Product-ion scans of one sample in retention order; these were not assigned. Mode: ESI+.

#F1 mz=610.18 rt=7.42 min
[73.05,9]
[91.06,16]
[149.04,4]
[167.06,11]
[221.08,6]
[239.09,31]
[285.01,22]
[299.06,26]
[344.98,4]
[355.07,100]
[373.08,6]
[400.98,2]
[415.04,7]
[418.99,8]

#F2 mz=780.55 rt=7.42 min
[146.98,40]
[160.45,2]
[184.07,10]
[206.39,2]
[235.75,2]
[256.41,2]
[312.47,2]
[351.30,3]
[465.24,5]
[575.50,25]
[597.49,93]
[721.48,74]
[747.46,6]
[780.55,100]

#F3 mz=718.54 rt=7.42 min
[57.07,8]
[71.09,7]
[81.07,13]
[83.09,7]
[95.09,15]
[97.10,11]
[109.10,8]
[123.12,7]
[296.13,6]
[326.19,7]
[575.51,14]
[577.52,100]
[594.51,6]
[603.53,48]

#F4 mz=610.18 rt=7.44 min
[73.05,9]
[91.06,16]
[149.04,4]
[167.06,11]
[221.08,6]
[239.09,31]
[285.01,21]
[299.06,24]
[344.98,3]
[355.07,100]
[373.08,5]
[400.98,3]
[415.04,7]
[418.99,9]

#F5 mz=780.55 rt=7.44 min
[146.98,37]
[179.96,2]
[184.07,6]
[465.24,6]
[575.50,19]
[591.54,3]
[597.49,84]
[721.48,62]
[780.55,100]

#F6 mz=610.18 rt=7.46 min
[73.05,10]
[91.06,15]
[149.04,4]
[167.06,11]
[221.08,6]
[239.09,33]
[268.98,2]
[285.01,21]
[299.06,27]
[344.98,3]
[355.07,100]
[373.08,6]
[415.04,6]
[419.00,8]

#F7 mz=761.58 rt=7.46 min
[125.00,2]
[184.07,100]
[185.08,24]
[186.08,12]
[223.06,2]
[299.06,2]
[355.07,3]
[356.07,3]
[761.59,19]

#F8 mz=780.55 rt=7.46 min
[146.98,37]
[184.07,5]
[418.30,2]
[451.22,2]
[575.50,25]
[591.54,3]
[597.39,4]
[597.49,89]
[721.48,71]
[780.55,100]

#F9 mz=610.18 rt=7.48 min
[73.05,10]
[91.06,15]
[149.04,4]
[167.06,9]
[221.08,6]
[239.09,29]
[285.01,21]
[299.06,25]
[344.98,4]
[355.07,100]
[373.08,5]
[400.98,3]
[415.04,7]
[419.00,8]

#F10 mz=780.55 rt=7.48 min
[146.98,39]
[184.07,7]
[239.24,2]
[465.24,4]
[575.50,24]
[597.48,100]
[721.48,70]
[734.71,2]
[780.55,100]

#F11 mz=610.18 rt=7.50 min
[73.05,10]
[91.06,16]
[149.04,4]
[167.06,11]
[221.08,6]
[239.09,31]
[285.01,21]
[299.06,26]
[344.98,3]
[355.07,100]
[373.08,5]
[400.98,3]
[415.04,8]
[419.00,8]

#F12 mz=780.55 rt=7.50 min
[146.98,39]
[184.07,8]
[448.91,2]
[465.24,2]
[575.50,24]
[591.53,2]
[597.49,90]
[721.48,62]
[780.55,100]

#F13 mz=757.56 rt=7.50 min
[184.07,100]
[185.08,13]
[757.56,12]

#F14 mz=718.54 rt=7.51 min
[57.07,7]
[67.05,9]
[71.09,6]
[81.07,11]
[83.09,6]
[85.10,5]
[95.09,15]
[97.10,6]
[109.10,10]
[123.12,6]
[239.24,6]
[575.50,18]
[577.52,100]
[603.53,45]

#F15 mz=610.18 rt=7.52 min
[73.05,10]
[91.06,15]
[149.04,4]
[167.06,10]
[221.08,6]
[239.09,31]
[281.05,3]
[285.01,22]
[299.06,25]
[344.98,3]
[355.07,100]
[373.08,5]
[415.04,6]
[418.99,8]

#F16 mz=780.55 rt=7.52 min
[146.98,42]
[184.07,8]
[465.24,3]
[575.50,22]
[591.53,2]
[597.49,95]
[721.48,74]
[780.55,100]

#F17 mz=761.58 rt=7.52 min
[184.07,100]
[185.08,25]
[186.08,12]
[355.07,4]
[356.07,3]
[761.58,18]

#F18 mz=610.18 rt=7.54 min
[73.05,10]
[91.06,15]
[149.04,4]
[167.06,11]
[221.08,6]
[239.10,30]
[285.01,23]
[299.06,26]
[344.98,4]
[355.07,100]
[371.10,2]
[373.08,6]
[415.04,8]
[419.00,7]

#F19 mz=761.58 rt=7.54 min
[184.07,100]
[185.08,24]
[186.08,12]
[355.07,4]
[356.07,3]
[761.59,17]

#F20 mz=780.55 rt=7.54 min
[146.98,42]
[184.07,7]
[465.24,4]
[575.50,20]
[591.53,2]
[597.49,87]
[721.48,66]
[746.45,2]
[780.55,100]

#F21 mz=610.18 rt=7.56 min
[73.05,11]
[91.06,16]
[149.04,4]
[167.06,10]
[221.08,7]
[239.09,32]
[285.01,23]
[299.06,27]
[344.98,4]
[355.07,100]
[373.08,5]
[400.98,3]
[415.04,7]
[419.00,8]

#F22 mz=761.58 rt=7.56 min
[125.00,3]
[184.07,100]
[185.08,22]
[186.08,11]
[223.06,2]
[355.07,5]
[356.07,4]
[761.58,18]

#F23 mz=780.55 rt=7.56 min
[146.98,44]
[184.07,6]
[465.24,3]
[575.50,26]
[591.53,3]
[597.49,89]
[721.48,65]
[780.55,100]

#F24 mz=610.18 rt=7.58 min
[73.05,12]
[91.06,15]
[149.04,4]
[167.06,11]
[221.08,6]
[239.09,33]
[285.01,23]
[299.06,28]
[344.98,4]
[355.07,100]
[373.08,5]
[400.98,3]
[415.04,8]
[419.00,8]

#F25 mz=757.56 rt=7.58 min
[125.00,3]
[184.07,100]
[185.08,14]
[757.56,12]

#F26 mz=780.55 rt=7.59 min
[146.98,39]
[184.07,8]
[575.50,23]
[591.53,5]
[597.49,88]
[721.48,75]
[746.24,2]
[780.55,100]

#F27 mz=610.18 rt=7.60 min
[73.05,10]
[91.06,14]
[149.04,4]
[167.06,10]
[221.08,6]
[239.09,31]
[285.01,21]
[299.06,27]
[344.98,3]
[355.07,100]
[373.08,5]
[400.98,2]
[415.04,8]
[419.00,8]

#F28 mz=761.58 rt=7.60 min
[125.00,2]
[184.07,100]
[185.08,23]
[186.08,12]
[299.06,2]
[355.07,5]
[356.07,4]
[761.58,17]

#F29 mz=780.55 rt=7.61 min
[146.98,40]
[184.07,6]
[465.24,4]
[575.50,23]
[591.54,3]
[597.49,88]
[721.48,65]
[780.55,100]

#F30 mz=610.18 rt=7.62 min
[73.05,9]
[91.06,14]
[149.04,4]
[167.06,10]
[221.08,6]
[239.09,30]
[285.01,22]
[299.06,25]
[344.98,4]
[355.07,100]
[373.08,5]
[400.98,3]
[415.04,7]
[419.00,8]

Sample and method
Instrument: Orbitrap Fusion
Study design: Cobalamin chemotyping of cyanobacterial cultures. Two Microcystis aeruginosa strains (PCC7806 and PCC9806) are profiled alongside a Spirulina sample and a vitamin B12 standard for comparison.
Material: vitamin B12 (cobalamin)
Method: Orbitrap Fusion
Run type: standard
Title: Microcystis cobalamin chemotyping
